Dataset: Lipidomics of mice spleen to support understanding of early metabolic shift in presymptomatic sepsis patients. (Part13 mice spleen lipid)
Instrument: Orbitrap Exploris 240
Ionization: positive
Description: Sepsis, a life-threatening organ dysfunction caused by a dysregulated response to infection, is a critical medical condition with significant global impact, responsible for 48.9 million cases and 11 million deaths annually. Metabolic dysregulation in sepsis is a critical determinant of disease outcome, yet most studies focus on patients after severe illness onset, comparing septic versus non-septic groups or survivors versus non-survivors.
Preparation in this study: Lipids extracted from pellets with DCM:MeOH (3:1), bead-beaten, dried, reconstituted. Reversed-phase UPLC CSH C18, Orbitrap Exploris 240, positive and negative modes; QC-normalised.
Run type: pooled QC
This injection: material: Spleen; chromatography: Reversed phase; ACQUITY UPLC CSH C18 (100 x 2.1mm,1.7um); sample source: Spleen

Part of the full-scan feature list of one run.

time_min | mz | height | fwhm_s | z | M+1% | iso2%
3.57 | 584.451 | 7.4e5 | 5 | - | - | -
3.57 | 842.158 | 5.2e5 | 4 | - | - | -
3.57 | 250.038 | 4.8e5 | 4 | - | - | -
3.58 | 297.082 | 7.1e6 | 5 | - | - | -
3.58 | 202.078 | 6.6e6 | 4 | 1 | 19 | -
3.58 | 503.108 | 5.3e6 | 4 | 1 | 51 | 30
3.58 | 559.074 | 4.9e6 | 3 | 1 | 57 | 47
3.58 | 368.425 | 4.2e6 | 4 | 1 | 23 | -
3.58 | 300.061 | 3.7e6 | 4 | - | - | -
3.58 | 281.051 | 3.6e6 | 5 | 1 | 17 | 13
3.58 | 225.043 | 3.2e6 | 4 | - | - | -
3.58 | 301.058 | 2.4e6 | 3 | 1 | 17 | -
3.58 | 298.082 | 1.8e6 | 4 | - | - | -
3.58 | 564.160 | 1.4e6 | 4 | - | - | -
3.58 | 203.086 | 1.4e6 | 5 | - | - | -
3.58 | 543.101 | 1.3e6 | 3 | 1 | 54 | 49
3.58 | 505.085 | 1.3e6 | 5 | 1 | 49 | 28
3.58 | 565.162 | 1.1e6 | 3 | - | - | -
3.58 | 227.022 | 1.1e6 | 4 | - | - | -
3.58 | 225.061 | 1.0e6 | 5 | - | - | -
3.58 | 248.059 | 9.6e5 | 4 | - | - | -
3.58 | 595.158 | 9.3e5 | 4 | 1 | 49 | -
3.58 | 341.109 | 4.6e5 | 5 | - | - | -
3.59 | 224.063 | 1.5e6 | 3 | - | - | -
3.59 | 552.160 | 1.3e6 | 5 | - | - | -
3.59 | 839.179 | 1.1e6 | 4 | - | - | -
3.59 | 658.226 | 1.0e6 | 10 | 1 | 40 | -
3.59 | 553.160 | 8.9e5 | 5 | - | - | -
3.59 | 489.055 | 7.5e5 | 4 | - | - | -
3.59 | 640.231 | 7.1e5 | 5 | - | - | -
3.59 | 633.150 | 6.1e5 | 5 | - | - | -
3.59 | 563.071 | 6.1e5 | 4 | - | - | -
3.60 | 688.198 | 1.4e6 | 3 | 1 | 42 | -
3.60 | 838.178 | 1.2e6 | 5 | - | - | -
3.60 | 803.142 | 8.4e5 | 4 | 1 | 64 | 63
3.61 | 852.230 | 1.3e6 | 3 | 1 | 77 | 53
3.61 | 535.134 | 4.9e5 | 3 | - | - | -
3.62 | 499.107 | 1.3e6 | 4 | 1 | 43 | -
3.62 | 483.134 | 6.2e5 | 4 | - | - | -
3.64 | 723.588 | 4.7e6 | 5 | 1 | 47 | 13
